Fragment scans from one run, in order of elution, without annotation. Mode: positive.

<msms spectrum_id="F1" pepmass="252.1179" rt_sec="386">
<mass_to_charge>56.0492 68.0498 69.0376 70.0679 84.0470 86.0650 87.0469 96.0453 98.0667 102.0576 104.0736 110.0643 114.0587 124.0796 126.0615 130.0547 142.0512 152.0795 170.0877 188.0957 206.1130 216.0952</mass_to_charge>
<int>9.3 18.6 9.3 9.3 100.0 18.6 18.6 13.9 13.9 18.6 13.9 18.6 57.5 18.6 13.9 27.3 18.6 13.9 13.9 18.6 47.5 18.6</int>
</msms>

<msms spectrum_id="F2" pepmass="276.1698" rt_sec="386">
<mass_to_charge>56.0535 60.0446 70.0667 74.0630 84.0817 101.1100 102.0590 112.0890 115.0921 116.0742 128.0766 129.1045 130.0932 146.0860 147.1155 158.0981 175.1300 196.1127 199.1176 232.1436 234.1435 276.1703</mass_to_charge>
<int>4.3 37.8 41.1 12.7 100.0 6.4 47.5 8.5 8.5 23.6 6.4 45.7 61.5 8.5 20.2 28.2 32.4 6.4 8.5 6.4 8.5 6.4</int>
</msms>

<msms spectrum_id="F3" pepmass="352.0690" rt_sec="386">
<mass_to_charge>60.0555 70.0632 72.0820 102.0562 129.1013 130.0868 174.0215 175.1189 186.0218 189.0356 205.9919 223.0169 225.0300 227.0478 259.0132 261.0574 271.0422 289.0526 301.0473 307.0535 334.0563 335.0434</mass_to_charge>
<int>15.1 15.1 15.1 30.2 30.2 45.3 45.3 30.2 30.2 30.2 60.4 100.0 45.3 30.2 30.2 30.2 30.2 30.2 45.3 30.2 30.2 80.6</int>
</msms>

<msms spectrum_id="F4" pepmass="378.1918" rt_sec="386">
<mass_to_charge>70.0620 84.0882 85.0614 94.0300 110.0805 130.0948 134.0956 135.0837 170.0840 177.1089 178.0959 179.1120 186.0294 187.1083 195.1123 223.1114 224.8044 241.1192 243.0478 288.1884 289.0264 306.0865</mass_to_charge>
<int>9.7 19.4 9.7 19.4 19.4 9.7 9.7 29.2 9.7 19.4 9.7 29.2 19.4 9.7 38.9 100.0 9.7 19.4 9.7 9.7 9.7 9.7</int>
</msms>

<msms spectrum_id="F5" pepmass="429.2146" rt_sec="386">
<mass_to_charge>61.9556 70.0655 100.8643 116.0757 129.0677 130.0499 135.0788 136.0589 167.9646 169.0957 171.1138 185.0933 199.1157 213.0854 217.0942 223.1198 224.1517 231.1084 296.1490 314.1470 369.0304 429.2176</mass_to_charge>
<int>20.0 100.0 20.0 60.0 20.0 20.0 20.0 20.0 20.0 20.0 40.0 20.0 40.0 20.0 20.0 40.0 40.0 40.0 40.0 60.0 40.0 40.0</int>
</msms>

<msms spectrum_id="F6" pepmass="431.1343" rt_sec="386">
<mass_to_charge>83.0501 86.1028 97.0285 98.9874 116.0712 118.0585 130.0515 139.0024 147.1172 235.0239 242.2138 269.9605 271.9847 272.1145 280.0444 311.0931 316.1079 335.9726 414.1022 418.0754 429.2205 431.1356</mass_to_charge>
<int>8.8 8.8 8.8 8.8 8.8 8.8 8.8 8.8 17.5 8.8 8.8 7.5 7.5 7.5 8.8 17.5 8.8 8.8 8.8 8.8 8.8 100.0</int>
</msms>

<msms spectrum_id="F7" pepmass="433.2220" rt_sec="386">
<mass_to_charge>40.9623 70.0714 72.0725 75.0459 86.0976 88.0384 103.9360 112.0965 113.0762 115.0906 116.0788 126.0520 175.1282 260.1000 273.1309 276.1773 278.1169 371.1825 389.1985 397.1880 431.1239 433.2158</mass_to_charge>
<int>10.5 5.2 5.2 5.2 5.2 5.2 5.2 5.2 5.2 5.2 10.5 5.2 29.1 10.5 33.4 10.5 10.5 10.5 10.5 10.5 10.5 100.0</int>
</msms>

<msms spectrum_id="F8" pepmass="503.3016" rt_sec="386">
<mass_to_charge>101.0719 102.0661 103.0325 112.0444 116.0727 129.0694 130.0612 147.1223 198.0996 212.1059 213.0957 231.0015 240.1055 246.1888 258.1273 266.1387 276.1563 300.1506 312.0482 369.0736 433.2158 485.2982</mass_to_charge>
<int>20.0 20.0 20.0 20.0 20.0 40.0 20.0 20.0 20.0 20.0 20.0 20.0 100.0 40.0 60.0 20.0 20.0 20.0 20.0 40.0 40.0 40.0</int>
</msms>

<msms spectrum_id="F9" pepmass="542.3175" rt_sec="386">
<mass_to_charge>136.0704 150.0499 226.0874 262.7267 337.8247 348.0604 357.2019 358.7202 361.0290 361.7370 368.0322 374.0445 407.2159 408.9789 427.1732 429.2758 439.8252 473.3907 480.1910 503.3074 524.1127 542.3145</mass_to_charge>
<int>28.4 9.5 9.5 9.5 9.5 9.5 8.1 8.1 8.1 8.1 9.5 18.9 18.9 9.5 9.5 9.5 9.5 9.5 9.5 37.8 9.5 100.0</int>
</msms>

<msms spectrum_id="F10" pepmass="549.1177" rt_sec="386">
<mass_to_charge>96.0495 123.0828 136.0360 140.0200 168.0174 169.1103 183.0379 184.0108 197.0546 215.0614 225.0405 241.0385 243.0500 244.1797 252.0335 275.0178 295.1028 305.0547 337.1844 374.0690 384.0945 542.3210</mass_to_charge>
<int>4.9 4.9 4.9 14.7 14.7 4.9 4.9 4.9 4.9 4.9 4.9 9.8 100.0 4.9 4.9 4.9 9.8 9.8 9.8 9.8 9.8 9.8</int>
</msms>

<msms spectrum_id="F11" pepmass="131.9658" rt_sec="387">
<mass_to_charge>41.0415 42.0342 43.0332 43.9470 44.0514 46.0024 46.9895 49.0727 57.0617 58.0661 59.0199 59.9205 62.9295 63.0901 68.0521 69.0715 72.0402 77.0385 86.0623 87.0849 90.0581 103.9589</mass_to_charge>
<int>14.5 3.1 7.3 3.1 80.1 3.1 3.1 3.1 7.3 14.5 3.1 3.1 100.0 3.1 50.6 3.6 3.6 3.6 46.7 3.6 3.6 3.6</int>
</msms>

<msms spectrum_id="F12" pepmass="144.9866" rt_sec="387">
<mass_to_charge>62.9306 103.9574 131.9689</mass_to_charge>
<int>100.0 7.3 8.5</int>
</msms>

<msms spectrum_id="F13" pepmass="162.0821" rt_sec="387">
<mass_to_charge>41.0406 43.0184 44.0496 45.0589 55.0176 56.0503 57.0362 58.0661 59.0717 60.0827 60.9760 62.9306 69.0341 70.0678 78.9848 85.0315 98.0625 102.0916 103.0424 103.9574 116.0757 131.9608</mass_to_charge>
<int>7.8 64.5 11.7 11.7 46.0 21.4 24.0 26.6 11.7 86.4 11.7 37.2 7.8 41.1 7.8 78.9 100.0 45.8 93.4 15.5 7.8 7.8</int>
</msms>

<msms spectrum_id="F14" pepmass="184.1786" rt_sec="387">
<mass_to_charge>45.0334 56.0513 60.0816 71.0737 80.9769 83.0001 86.0975 98.9859 101.0096 104.1108 111.0084 125.0017 166.0683</mass_to_charge>
<int>8.8 3.0 12.9 29.5 2.2 3.0 100.0 40.4 3.0 12.6 2.2 91.7 3.7</int>
</msms>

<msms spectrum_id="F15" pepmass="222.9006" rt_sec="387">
<mass_to_charge>62.9272 73.0577 83.0014 84.0456 88.0238 92.0994 93.0771 98.9790 99.9798 112.0488 112.9805 121.0364 132.0851 134.0223 141.0445 147.0625 149.0273 151.1433 153.8680 177.1088 191.0057 209.8827</mass_to_charge>
<int>25.0 25.0 25.0 25.0 75.0 25.0 25.0 100.0 50.0 25.0 25.0 25.0 25.0 25.0 25.0 25.0 50.0 25.0 50.0 25.0 50.0 50.0</int>
</msms>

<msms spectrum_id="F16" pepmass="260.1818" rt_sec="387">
<mass_to_charge>46.0654 70.0655 71.0630 73.0637 74.0254 76.0389 84.0456 86.1014 88.0884 97.0838 98.9748 104.1122 105.1112 115.0875 116.0711 127.0052 172.1115 173.0975 198.0936 203.1636 215.1252 260.1837</mass_to_charge>
<int>10.5 100.0 13.1 5.2 5.2 5.2 7.9 10.5 13.1 5.2 28.1 25.4 5.2 10.5 10.5 7.9 15.7 17.5 13.1 7.9 7.9 7.9</int>
</msms>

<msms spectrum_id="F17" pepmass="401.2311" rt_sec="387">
<mass_to_charge>60.0457 70.0678 102.0576 112.0905 113.0746 115.0890 116.0711 130.0547 140.0831 226.1274 227.1218 251.1216 255.1531 258.1633 269.1343 272.1793 286.1567 304.1714 342.1833 353.2128 383.2189 401.2284</mass_to_charge>
<int>2.1 16.0 3.6 13.3 2.1 12.4 32.6 9.6 9.1 2.8 2.1 4.2 16.8 7.1 2.1 2.1 26.6 29.5 4.9 2.9 10.3 100.0</int>
</msms>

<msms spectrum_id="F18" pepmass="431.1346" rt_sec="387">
<mass_to_charge>70.0655 102.0533 112.0890 115.0890 116.0757 130.0499 140.0864 149.0650 175.1318 184.1079 213.1284 251.1150 255.1621 269.1343 286.1638 304.1837 311.0830 324.1667 383.2271 401.2340 414.1105 431.1353</mass_to_charge>
<int>17.9 4.5 13.4 4.5 13.4 9.0 13.4 4.5 9.0 4.5 4.5 9.0 13.4 9.0 24.6 13.4 9.0 9.0 13.4 65.5 9.0 100.0</int>
</msms>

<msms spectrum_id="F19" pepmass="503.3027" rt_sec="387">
<mass_to_charge>70.0667 73.0841 102.0490 121.0317 127.0527 129.1060 140.0216 159.9660 162.1276 198.0837 212.1140 240.1097 246.1864 252.1271 258.1182 260.1429 270.0388 295.2837 310.1591 370.0216 431.1908 503.3008</mass_to_charge>
<int>9.1 9.1 9.1 9.1 9.1 18.3 9.1 9.1 9.1 9.1 9.1 18.3 9.1 9.1 45.7 9.1 9.1 9.1 9.1 18.3 18.3 100.0</int>
</msms>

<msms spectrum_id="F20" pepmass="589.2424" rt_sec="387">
<mass_to_charge>70.0678 129.0980 138.0711 169.1066 180.0931 240.1076 251.0660 258.1136 267.7758 294.9698 297.0492 299.7074 374.0470 413.1644 431.3542 472.2628 474.3266 503.2976 509.1093 511.3123 527.1185 562.1186</mass_to_charge>
<int>2.4 2.4 2.4 2.4 100.0 2.4 2.4 2.4 2.4 2.4 2.4 2.4 4.9 2.4 2.4 2.4 2.4 4.9 9.7 2.4 9.7 2.4</int>
</msms>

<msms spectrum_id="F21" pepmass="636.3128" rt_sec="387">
<mass_to_charge>62.8938 180.0894 330.0942 331.0959 375.1487 391.9563 394.1434 407.1618 410.1135 410.2672 411.0447 411.1472 414.1791 476.9042 507.1008 509.0997 527.1089 537.0024 553.0722 571.0939 589.1282 589.2441</mass_to_charge>
<int>33.3 100.0 66.7 66.7 33.3 33.3 33.3 33.3 28.6 28.6 28.6 28.6 28.6 33.3 66.7 33.3 66.7 33.3 33.3 33.3 33.3 33.3</int>
</msms>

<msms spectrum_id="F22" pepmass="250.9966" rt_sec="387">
<mass_to_charge>59.0501 70.0714 84.0482 85.0302 96.0425 98.0653 102.0632 114.0556 122.0900 124.0811 128.0701 130.0563 142.0544 149.0290 170.0857 196.9736 216.1302 223.9875 225.8950 226.0852 226.2881 226.9651</mass_to_charge>
<int>10.5 5.2 26.2 5.2 5.2 10.5 5.2 10.5 5.2 5.2 10.5 15.7 10.5 5.2 15.7 38.9 10.5 100.0 10.5 10.5 10.5 10.5</int>
</msms>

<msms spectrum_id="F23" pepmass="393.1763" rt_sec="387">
<mass_to_charge>72.0867 84.0456 85.0406 87.0587 99.8969 101.0718 110.0274 113.0806 125.0787 126.0582 129.1124 131.0518 136.0670 138.0612 156.0303 168.0811 173.0587 186.0869 190.0881 204.0941 223.9917 376.2737</mass_to_charge>
<int>4.5 18.2 4.5 4.5 4.5 4.5 18.2 4.5 4.5 100.0 9.1 13.6 4.5 9.1 30.8 9.1 32.3 9.1 28.3 13.6 9.1 9.1</int>
</msms>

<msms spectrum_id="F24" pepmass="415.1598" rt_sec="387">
<mass_to_charge>123.0594 143.0360 148.0441 156.0390 178.0170 195.0435 212.0751 220.0715 225.0931 226.0767 238.0953 243.1024 269.0882 278.0886 295.1098 312.1274 325.1238 340.1222 358.1426 397.1569 398.1266 415.1550</mass_to_charge>
<int>6.8 2.5 1.3 1.3 1.3 2.5 2.5 1.9 5.5 3.2 1.3 6.5 1.3 1.3 26.6 1.9 1.3 2.5 1.9 3.5 3.3 100.0</int>
</msms>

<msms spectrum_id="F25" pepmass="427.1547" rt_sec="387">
<mass_to_charge>56.0513 70.0643 84.0482 97.0340 123.0547 130.0563 136.0621 156.0724 163.0451 179.0592 197.1334 202.0294 211.0265 236.0742 243.0981 250.1071 292.0085 295.1098 298.1014 325.1289 358.1426 415.1665</mass_to_charge>
<int>7.1 14.2 14.2 14.2 7.1 45.9 50.7 7.1 14.2 7.1 7.1 7.1 7.1 7.1 7.1 86.1 14.2 28.5 14.2 14.2 14.2 100.0</int>
</msms>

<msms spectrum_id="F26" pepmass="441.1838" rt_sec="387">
<mass_to_charge>67.0414 70.0690 75.9078 97.0298 98.0653 130.0547 136.0687 144.0732 150.0447 156.0829 194.0809 197.1098 208.0685 212.0731 225.0952 250.1005 256.0923 258.1295 261.0322 273.1168 291.1349 298.1062</mass_to_charge>
<int>25.0 25.0 25.0 25.0 50.0 25.0 100.0 75.0 25.0 50.0 25.0 25.0 50.0 25.0 50.0 75.0 50.0 25.0 50.0 100.0 50.0 75.0</int>
</msms>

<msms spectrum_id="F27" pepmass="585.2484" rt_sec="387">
<mass_to_charge>69.0539 75.9397 76.9916 86.1014 104.1108 147.1154 179.9725 225.0952 226.1295 233.9757 257.2045 262.8564 278.0862 280.0772 282.0610 383.0593 393.2065 395.1653 423.1624 428.1844 451.2365 524.1157</mass_to_charge>
<int>33.3 33.3 33.3 33.3 66.7 33.3 33.3 100.0 33.3 33.3 33.3 33.3 33.3 33.3 33.3 33.3 33.3 33.3 33.3 33.3 33.3 66.7</int>
</msms>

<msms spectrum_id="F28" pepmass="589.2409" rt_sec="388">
<mass_to_charge>107.1076 157.1012 180.0969 187.1005 198.0956 254.1305 280.1007 289.3034 294.0847 304.0563 341.1883 343.9299 347.4286 352.0121 357.1911 372.3719 374.0416 379.4262 386.2180 509.0902 527.1218 585.2629</mass_to_charge>
<int>4.2 4.2 100.0 4.2 4.2 4.2 8.4 4.2 4.2 4.2 4.2 4.2 4.2 4.2 4.2 4.2 8.4 4.2 8.4 28.3 21.1 8.4</int>
</msms>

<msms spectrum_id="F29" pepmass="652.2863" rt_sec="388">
<mass_to_charge>45.9672 57.9741 154.2012 180.0931 194.0966 216.9616 256.3128 324.2704 333.0422 345.0985 417.8511 429.4707 444.6660 449.1671 509.0680 515.2796 525.1071 527.0508 589.2851 600.9346 612.1174 652.2824</mass_to_charge>
<int>18.5 18.5 18.5 55.5 18.5 18.5 18.5 18.5 18.5 37.0 18.5 18.5 18.5 18.5 18.5 18.5 18.5 18.5 37.0 18.5 37.0 100.0</int>
</msms>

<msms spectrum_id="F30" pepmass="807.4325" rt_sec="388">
<mass_to_charge>69.9467 103.0452 141.8736 254.3142 304.3553 345.1011 359.1673 430.7823 442.9932 449.2862 484.9141 557.2809 559.2866 561.0029 561.4324 631.1432 645.4163 652.3183 795.0527 803.2726 804.9504 807.4324</mass_to_charge>
<int>3.4 3.4 3.4 3.4 3.4 3.4 6.7 3.4 3.4 3.4 3.4 16.8 2.9 2.9 2.9 3.4 3.4 3.4 3.4 3.4 3.4 100.0</int>
</msms>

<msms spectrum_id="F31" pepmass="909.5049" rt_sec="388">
<mass_to_charge>248.8663 330.0840 428.2134 429.0834 596.3373 615.7911 622.1967 624.0315 642.8019 680.0331 718.4293 763.4769 807.4364 807.6081 807.8917 829.7885 843.0262 845.5335 860.8326 884.8265 901.4879 909.5018</mass_to_charge>
<int>6.1 6.1 6.1 6.1 6.1 5.2 5.2 5.2 6.1 6.1 6.1 6.1 30.1 6.1 6.1 6.1 6.1 6.1 6.1 6.1 6.1 100.0</int>
</msms>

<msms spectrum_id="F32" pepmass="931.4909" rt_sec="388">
<mass_to_charge>43.0424 113.1449 135.1015 235.0065 280.2324 331.7918 386.0965 441.4032 445.0810 455.0748 502.2987 506.0222 534.7348 546.1993 596.3442 624.3580 692.4731 755.0311 896.4105 909.4764 909.7900 931.4816</mass_to_charge>
<int>3.1 3.1 3.1 3.1 3.1 3.1 3.1 3.1 3.1 3.1 3.1 3.1 3.1 3.1 3.1 3.1 3.1 6.2 3.1 16.8 6.2 100.0</int>
</msms>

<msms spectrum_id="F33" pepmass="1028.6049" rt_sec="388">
<mass_to_charge>48.9881 79.9796 97.0090 207.8415 282.3136 327.2559 330.1070 423.0236 455.2337 468.6963 487.6506 502.9761 517.0453 719.0887 771.7510 816.5510 906.8633 909.5272 909.8409 931.4772 931.8162 1028.6084</mass_to_charge>
<int>13.8 13.8 13.8 13.8 13.8 13.8 13.8 13.8 13.8 13.8 13.8 13.8 13.8 13.8 13.8 13.8 13.8 13.8 13.8 93.4 27.6 100.0</int>
</msms>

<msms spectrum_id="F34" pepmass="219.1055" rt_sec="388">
<mass_to_charge>44.0505 56.0503 70.0714 71.0133 72.0796 84.0444 85.0329 98.9832 99.8941 102.0619 110.0628 128.0654 130.0579 131.0616 136.9340 138.0612 139.1632 139.8354 146.0639 148.0699 156.0725 202.0874</mass_to_charge>
<int>42.2 21.1 10.6 10.6 10.6 100.0 10.6 31.7 10.6 42.2 10.6 10.6 31.7 10.6 10.6 9.0 9.0 9.0 10.6 31.7 21.1 10.6</int>
</msms>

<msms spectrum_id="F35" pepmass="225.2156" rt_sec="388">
<mass_to_charge>44.0524 56.0524 57.0331 69.0657 70.0690 72.0808 73.9469 82.0656 82.9989 84.0521 96.0811 98.1057 101.0182 105.0321 111.0025 113.1120 122.1009 124.0295 139.1217 148.0647 154.0564 201.9156</mass_to_charge>
<int>7.2 7.2 7.2 7.2 28.6 7.2 7.2 14.3 21.5 14.3 100.0 7.2 21.5 7.2 7.2 7.2 7.2 14.3 14.3 7.2 7.2 14.3</int>
</msms>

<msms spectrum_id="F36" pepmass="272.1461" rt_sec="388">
<mass_to_charge>57.0723 60.0555 61.9168 67.0530 70.0667 73.0289 75.0264 83.0616 112.0890 116.0727 140.9978 151.8647 153.0829 158.0963 165.9923 167.0024 175.1226 178.9954 195.0808 207.8821 213.0936 254.1440</mass_to_charge>
<int>7.1 14.3 7.1 7.1 100.0 7.1 21.4 14.3 28.5 48.0 14.3 21.4 14.3 14.3 21.4 14.3 21.4 21.4 35.6 21.4 28.5 14.3</int>
</msms>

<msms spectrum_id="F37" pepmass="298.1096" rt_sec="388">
<mass_to_charge>59.0502 61.0145 70.0690 74.0170 84.0469 85.0303 86.0949 98.9776 102.9954 104.1108 112.0340 120.1043 121.9193 124.0060 136.0671 144.0817 148.0921 156.0795 163.9760 169.0646 193.1131 239.1265</mass_to_charge>
<int>33.1 16.5 33.1 16.5 16.5 33.1 16.5 33.1 16.5 16.5 16.5 16.5 16.5 33.1 66.2 16.5 33.1 16.5 16.5 33.1 100.0 49.6</int>
</msms>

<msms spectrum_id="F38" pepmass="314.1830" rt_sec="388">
<mass_to_charge>70.0655 71.0228 85.1119 98.0653 111.8838 120.8834 126.0536 137.0870 148.0955 149.9845 154.8529 167.1078 193.9812 195.1162 195.9750 205.8648 217.1315 225.1670 239.0157 252.1294 253.2822 269.1552</mass_to_charge>
<int>100.0 7.3 7.3 7.3 7.3 7.3 7.3 7.3 7.3 7.3 7.3 7.3 14.6 6.3 6.3 7.3 29.3 7.3 7.3 7.3 14.6 7.3</int>
</msms>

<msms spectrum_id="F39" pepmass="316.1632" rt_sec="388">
<mass_to_charge>57.0713 60.9980 70.0678 71.0500 84.0469 90.0554 98.0222 102.0519 116.0712 124.0889 127.0923 130.0515 155.0891 156.0725 167.0533 173.0994 183.0778 199.1176 201.0957 209.0306 219.1116 245.1227</mass_to_charge>
<int>4.7 4.7 100.0 4.7 9.3 9.3 4.7 9.3 18.6 4.7 9.3 4.7 9.3 4.7 4.7 4.7 4.7 14.0 9.3 4.7 4.7 9.3</int>
</msms>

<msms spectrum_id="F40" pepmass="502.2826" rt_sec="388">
<mass_to_charge>70.0655 107.0872 132.0771 141.1063 149.0823 151.0483 154.0599 155.0226 175.1114 187.0890 211.1920 243.0434 256.9500 258.0618 259.0810 269.1367 323.9948 350.9899 368.0375 369.0330 415.1953 502.2863</mass_to_charge>
<int>20.0 10.0 10.0 10.0 10.0 10.0 10.0 10.0 10.0 10.0 10.0 10.0 10.0 20.0 10.0 10.0 10.0 10.0 49.9 29.9 20.0 100.0</int>
</msms>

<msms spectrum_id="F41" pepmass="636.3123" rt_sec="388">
<mass_to_charge>48.0445 198.0917 258.1295 279.1068 301.0984 305.2461 309.2812 316.7403 330.0714 332.1837 339.7104 371.9355 397.3503 414.7286 441.8405 491.2917 502.2800 516.2884 517.0486 521.5707 610.2032 618.1127</mass_to_charge>
<int>50.0 50.0 50.0 50.0 50.0 100.0 50.0 50.0 50.0 50.0 50.0 50.0 50.0 50.0 50.0 50.0 100.0 50.0 50.0 50.0 100.0 50.0</int>
</msms>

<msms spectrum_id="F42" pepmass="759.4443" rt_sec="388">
<mass_to_charge>105.1286 155.8145 201.1076 203.9416 259.8620 282.0659 296.1200 374.0472 386.4584 430.1177 433.6663 456.2060 464.4254 481.4235 485.6790 503.1465 504.1368 529.2020 636.1670 636.3265 757.0911 759.4402</mass_to_charge>
<int>1.3 1.3 1.3 1.3 1.3 1.3 1.3 2.6 1.3 2.6 1.3 1.3 1.3 1.3 1.3 1.3 1.3 1.3 1.3 3.8 2.6 100.0</int>
</msms>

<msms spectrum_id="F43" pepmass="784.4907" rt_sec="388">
<mass_to_charge>72.0808 129.1013 165.0070 210.9061 240.1381 258.1521 283.7726 302.7785 315.1790 317.9219 330.0944 350.1268 443.2833 470.3134 485.1619 510.9916 570.8120 581.3632 617.1802 624.0528 759.4402 784.4842</mass_to_charge>
<int>2.3 2.3 2.3 2.3 2.3 2.3 2.3 2.3 2.3 2.3 2.3 2.3 2.3 6.9 2.3 2.3 2.3 2.3 2.3 2.3 27.2 100.0</int>
</msms>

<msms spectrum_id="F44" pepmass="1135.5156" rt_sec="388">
<mass_to_charge>262.2895 398.3932 414.0964 491.6999 628.1671 681.4781 703.1168 723.0439 761.5640 764.8991 765.3695 784.4763 885.7216 928.5161 936.9630 962.1625 981.9058 1060.9512 1069.0828 1091.5410 1131.9271 1135.5092</mass_to_charge>
<int>2.9 2.9 2.9 2.9 2.9 2.9 2.9 2.9 2.5 2.5 2.5 15.5 2.9 2.9 2.9 2.9 2.9 2.9 2.9 2.9 2.9 100.0</int>
</msms>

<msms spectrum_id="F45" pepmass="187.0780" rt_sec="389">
<mass_to_charge>41.9104 46.0721 46.9683 47.9121 55.0542 55.8978 56.0513 57.0543 70.0678 76.0242 81.0465 84.0457 88.0252 94.0654 96.0853 100.9899 104.9169 114.0451 123.0579 124.0764 142.0344 144.8114</mass_to_charge>
<int>28.6 66.7 28.6 28.6 28.6 28.6 28.6 33.3 66.7 33.3 33.3 100.0 33.3 66.7 33.3 33.3 33.3 66.7 33.3 66.7 33.3 33.3</int>
</msms>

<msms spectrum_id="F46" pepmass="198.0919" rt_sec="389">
<mass_to_charge>54.9854 68.9081 70.0655 71.9508 76.0500 77.0348 80.0500 82.0210 83.0514 95.0672 97.0022 98.9790 113.0523 115.0137 116.9905 119.0256 123.0812 137.0673 138.0530 139.0389 153.0672 180.1196</mass_to_charge>
<int>11.1 9.5 11.1 22.1 9.5 11.1 9.5 9.5 11.1 11.1 11.1 100.0 9.5 11.1 11.1 9.5 9.5 11.1 11.1 11.1 44.2 11.1</int>
</msms>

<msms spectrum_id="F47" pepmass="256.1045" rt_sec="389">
<mass_to_charge>45.0353 57.0723 60.0827 70.0678 71.0737 74.0364 82.9835 86.1002 89.0633 98.9846 104.1094 110.0746 123.0610 124.0623 125.0017 126.0536 143.0310 153.0012 166.0702 181.0734 184.0794 211.0919</mass_to_charge>
<int>4.9 4.9 19.7 9.8 9.8 4.9 4.9 56.1 4.9 9.8 100.0 9.8 9.8 14.8 52.6 4.9 4.2 4.9 24.6 4.9 14.8 4.9</int>
</msms>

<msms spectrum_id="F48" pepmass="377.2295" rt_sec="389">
<mass_to_charge>60.0577 70.0690 74.0618 112.0905 113.0732 115.0906 116.0742 130.0932 157.1065 158.0963 159.0786 175.1244 203.1076 254.1351 259.1512 276.1773 298.1646 315.1915 333.1963 359.2287 360.1989 377.2340</mass_to_charge>
<int>7.0 14.2 7.0 23.4 8.3 7.0 15.3 13.0 5.6 39.1 7.0 86.8 15.6 9.1 18.8 7.0 10.1 8.1 26.7 13.3 13.3 100.0</int>
</msms>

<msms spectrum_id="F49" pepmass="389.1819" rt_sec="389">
<mass_to_charge>70.0667 74.0642 84.0830 101.0605 102.0533 113.0777 129.1044 130.0900 131.0809 141.1063 147.0677 157.1083 159.0821 171.1193 175.1263 181.1055 191.0718 199.1156 274.1212 292.1287 333.2194 377.2204</mass_to_charge>
<int>100.0 17.3 43.2 17.3 17.3 17.3 91.4 17.3 17.3 17.3 17.3 17.3 17.3 43.2 43.2 17.3 17.3 25.9 17.3 17.3 25.9 43.2</int>
</msms>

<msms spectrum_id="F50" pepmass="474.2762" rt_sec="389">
<mass_to_charge>70.0690 74.0642 84.0830 116.0712 126.0567 127.0702 129.1060 166.0557 171.1156 185.0665 187.9839 209.0631 212.1407 213.0936 230.1564 231.8139 244.1708 323.1883 326.0419 327.1366 341.1962 345.2109</mass_to_charge>
<int>12.8 6.4 6.4 6.4 12.8 6.4 100.0 6.4 12.8 6.4 6.4 6.4 6.4 6.4 19.3 6.4 12.8 12.8 12.8 12.8 12.8 12.8</int>
</msms>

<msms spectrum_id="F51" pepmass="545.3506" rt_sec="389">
<mass_to_charge>70.0655 72.9712 128.9608 129.1029 136.0638 147.1223 198.0917 199.1216 230.1500 242.1175 256.1306 260.2110 268.1370 274.1491 347.2454 381.2215 399.2464 400.3029 474.2931 501.3198 527.3414 545.3524</mass_to_charge>
<int>4.4 4.4 4.4 8.8 4.4 4.4 4.4 4.4 4.4 4.4 8.8 8.8 8.8 4.4 8.8 8.8 8.8 8.8 13.1 13.1 17.5 100.0</int>
</msms>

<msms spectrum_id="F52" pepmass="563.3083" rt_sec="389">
<mass_to_charge>86.0989 104.0607 111.0484 123.0875 129.1092 156.0690 225.2640 246.1910 250.1117 258.0573 260.1589 273.0867 288.9092 290.1312 291.1591 318.1275 377.2313 443.0762 446.2234 464.2437 545.3557 563.3090</mass_to_charge>
<int>11.9 11.9 6.0 6.0 45.8 6.0 6.0 11.9 6.0 11.9 17.9 6.0 6.0 11.9 6.0 11.9 17.9 11.9 11.9 11.9 29.8 100.0</int>
</msms>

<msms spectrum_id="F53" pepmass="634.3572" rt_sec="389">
<mass_to_charge>81.8849 99.9138 104.1108 120.0658 129.1077 133.0658 140.1431 185.1105 193.1522 199.9792 220.7560 258.1205 260.1634 272.0890 276.3104 278.0676 311.1947 356.9390 374.0526 377.2286 563.3123 634.3605</mass_to_charge>
<int>3.0 3.0 3.0 3.0 3.0 3.0 3.0 3.0 3.0 3.0 3.0 5.9 3.0 3.0 3.0 3.0 3.0 3.0 3.0 3.0 8.9 100.0</int>
</msms>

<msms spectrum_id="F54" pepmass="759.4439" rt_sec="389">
<mass_to_charge>184.0889 244.0062 281.0306 306.6718 308.0787 313.7958 342.0352 356.0686 359.3593 374.0499 406.2606 504.1337 512.2727 519.3073 521.7826 556.2897 586.2802 612.0307 634.3499 727.3773 757.0950 759.4479</mass_to_charge>
<int>1.4 1.4 1.4 1.4 1.4 1.4 2.8 1.4 1.4 1.4 1.4 1.4 1.4 1.4 1.4 1.4 1.4 1.4 7.0 2.8 2.8 100.0</int>
</msms>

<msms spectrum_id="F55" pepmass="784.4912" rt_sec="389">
<mass_to_charge>129.1044 185.1659 186.1790 213.1613 233.0609 330.0790 342.2146 348.1599 429.1215 447.7714 470.3104 494.1242 502.1382 528.2584 601.1898 603.2246 608.5034 615.4148 616.1681 637.2095 759.4363 784.4960</mass_to_charge>
<int>2.5 2.5 2.5 2.5 2.5 2.5 5.1 2.5 2.5 2.5 2.5 2.5 2.5 2.5 2.5 2.5 2.5 2.5 2.5 2.5 34.0 100.0</int>
</msms>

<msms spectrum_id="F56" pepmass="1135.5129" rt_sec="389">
<mass_to_charge>141.9339 240.1294 330.0254 448.7206 502.1792 577.6856 608.9714 631.5920 729.5963 737.6241 738.2617 740.4017 741.3312 742.5485 753.3024 784.4763 785.0629 930.2599 1002.0096 1053.5393 1090.6359 1135.5092</mass_to_charge>
<int>2.2 2.2 2.2 2.2 2.2 2.2 2.2 4.3 2.2 1.8 1.8 1.8 1.8 1.8 2.2 15.0 2.2 2.2 2.2 2.2 2.2 100.0</int>
</msms>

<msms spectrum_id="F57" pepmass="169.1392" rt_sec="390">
<mass_to_charge>44.0477 45.9834 46.9751 57.0702 61.0463 68.0475 77.0447 79.0560 81.0465 95.0631 96.0467 98.0514 100.1176 106.0659 107.0655 108.0858 110.0525 123.0594 124.0796 134.0647 151.0967 152.0813</mass_to_charge>
<int>6.6 6.6 6.6 15.3 7.6 7.6 7.6 15.3 7.6 15.3 46.6 22.9 7.6 7.6 7.6 7.6 7.6 7.6 15.3 100.0 7.6 15.3</int>
</msms>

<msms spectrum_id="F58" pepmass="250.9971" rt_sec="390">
<mass_to_charge>41.0289 44.0486 52.9761 56.0535 68.0545 70.0655 72.0820 84.0495 85.0381 96.0467 98.0584 102.0562 114.0572 124.0811 126.0599 128.9784 130.0547 134.0712 152.0778 188.0958 196.9678 223.9834</mass_to_charge>
<int>3.6 3.6 3.6 3.6 3.6 7.3 7.3 10.9 3.6 10.9 3.6 3.6 3.6 7.3 3.6 3.6 25.7 3.6 7.3 7.3 36.2 100.0</int>
</msms>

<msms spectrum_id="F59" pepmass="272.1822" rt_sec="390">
<mass_to_charge>43.0544 60.0610 67.0334 70.0643 75.0191 81.0768 83.0629 84.0457 90.0194 98.0639 112.0890 115.0891 116.0742 145.9756 152.0743 165.9942 168.0119 168.9934 178.9879 181.9956 195.0789 199.0046</mass_to_charge>
<int>11.8 11.8 11.8 100.0 11.8 11.8 23.6 11.8 11.8 35.4 47.2 23.6 35.4 35.4 23.6 35.4 35.4 23.6 35.4 23.6 23.6 23.6</int>
</msms>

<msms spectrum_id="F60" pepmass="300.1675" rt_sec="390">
<mass_to_charge>70.0667 71.0844 86.0637 89.0593 95.0672 104.0965 110.0673 111.0899 112.0905 113.9821 122.0746 130.0900 133.1015 136.0688 139.0919 151.1140 157.0731 158.0804 163.9509 169.0793 203.1076 264.1478</mass_to_charge>
<int>100.0 10.5 5.2 5.2 5.2 5.2 5.2 5.2 5.2 5.2 5.2 5.2 5.2 10.5 5.2 5.2 5.2 5.2 5.2 5.2 26.2 10.5</int>
</msms>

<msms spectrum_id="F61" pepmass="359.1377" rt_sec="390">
<mass_to_charge>68.0359 70.0655 86.0624 88.0239 94.0668 116.0742 122.0715 132.0707 143.0899 152.0414 169.0610 171.0770 181.1018 184.0737 194.0772 203.1036 212.1100 213.0936 219.2802 221.0945 244.1380 342.1159</mass_to_charge>
<int>25.0 75.0 50.0 25.0 25.0 25.0 75.0 25.0 25.0 25.0 25.0 25.0 25.0 100.0 25.0 25.0 25.0 25.0 25.0 50.0 50.0 50.0</int>
</msms>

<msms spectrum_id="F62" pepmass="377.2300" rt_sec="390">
<mass_to_charge>60.0577 70.0655 74.0593 115.0846 116.0742 130.0884 144.0801 157.1083 158.0981 159.0804 175.1245 185.0971 203.1076 254.1418 259.1558 276.1773 298.1647 333.2040 342.1913 359.2155 360.2070 377.2314</mass_to_charge>
<int>5.1 15.1 7.3 5.1 16.4 16.5 5.1 4.1 18.5 4.1 71.0 5.1 19.5 8.6 16.4 5.1 9.0 21.1 6.2 7.2 7.5 100.0</int>
</msms>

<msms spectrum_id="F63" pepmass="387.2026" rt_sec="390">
<mass_to_charge>70.0655 72.0808 102.0605 136.0688 141.1064 155.0874 169.1067 173.0995 175.1207 184.0833 185.0914 201.0918 259.1490 290.1504 298.1501 300.1214 312.0581 316.1629 328.0931 333.2040 346.0549 377.2232</mass_to_charge>
<int>100.0 12.5 12.5 12.5 96.9 18.7 62.0 18.7 24.9 18.7 12.5 98.8 12.5 18.7 31.2 12.5 12.5 12.5 12.5 12.5 31.2 58.3</int>
</msms>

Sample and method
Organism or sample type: Homo sapiens
Acquired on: ABI Sciex 6600 TripleTOF
Run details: strain: MCF-7; genotype: YEATS5 knockdown; material: breast cancer cells; chromatography: Reversed phase; ACQUITY UPLC BEH Amide (100 x 2.1mm,1.7um); sample source: MCF-7 cell
Dataset: Untargeted metabolomic profile in control and YEATS4 knockdown MCF-7 cells
